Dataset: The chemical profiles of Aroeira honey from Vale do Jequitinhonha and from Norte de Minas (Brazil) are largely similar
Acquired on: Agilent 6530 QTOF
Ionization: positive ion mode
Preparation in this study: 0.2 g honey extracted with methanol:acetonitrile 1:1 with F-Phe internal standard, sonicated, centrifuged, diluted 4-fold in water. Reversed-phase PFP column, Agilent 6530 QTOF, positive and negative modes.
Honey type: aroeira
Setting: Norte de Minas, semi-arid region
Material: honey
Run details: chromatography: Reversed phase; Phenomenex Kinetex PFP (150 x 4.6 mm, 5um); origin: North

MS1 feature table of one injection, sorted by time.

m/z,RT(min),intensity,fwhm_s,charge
216.127,9.46,1.7e3,9,-
301.188,9.47,1.6e3,5,-
251.118,9.47,5.2e3,4,1
208.099,9.47,1.8e3,4,-
209.109,9.48,2.2e3,5,-
201.122,9.48,1.2e3,5,-
185.109,9.49,3.2e3,4,-
407.188,9.49,2.8e3,4,-
338.196,9.50,4.6e3,4,1
241.096,9.50,1.3e3,3,-
266.116,9.51,2.8e3,3,-
267.118,9.51,1.6e3,7,-
414.270,9.52,1.7e3,44,-
297.096,9.53,2.4e3,7,-
307.081,9.53,1.9e3,8,-
284.112,9.53,1.5e3,9,-
506.167,9.53,1.3e3,5,-
413.075,9.53,1.3e3,7,-
360.165,9.53,1.2e3,6,-
158.997,9.53,1.2e3,10,-
188.071,9.53,3.1e3,6,-
373.153,9.53,2.2e3,4,-
367.079,9.53,2.0e3,5,-
118.915,9.53,1.8e3,5,-
353.302,9.53,1.4e3,58,-
312.114,9.53,1.4e3,3,-
231.085,9.53,1.3e3,4,-
349.097,9.54,1.6e3,13,-
274.117,9.54,1.5e3,2,-
347.127,9.55,2.1e3,9,-
381.144,9.56,2.6e3,7,-
128.071,9.56,1.7e3,4,-
109.066,9.57,4.2e3,5,-
215.127,9.57,3.3e3,8,-
473.191,9.57,2.4e3,9,-
419.096,9.57,1.9e3,5,-
429.240,9.57,1.4e3,5,-
107.073,9.58,4.1e3,41,-
321.094,9.58,3.8e3,8,1
152.070,9.58,3.1e3,5,-
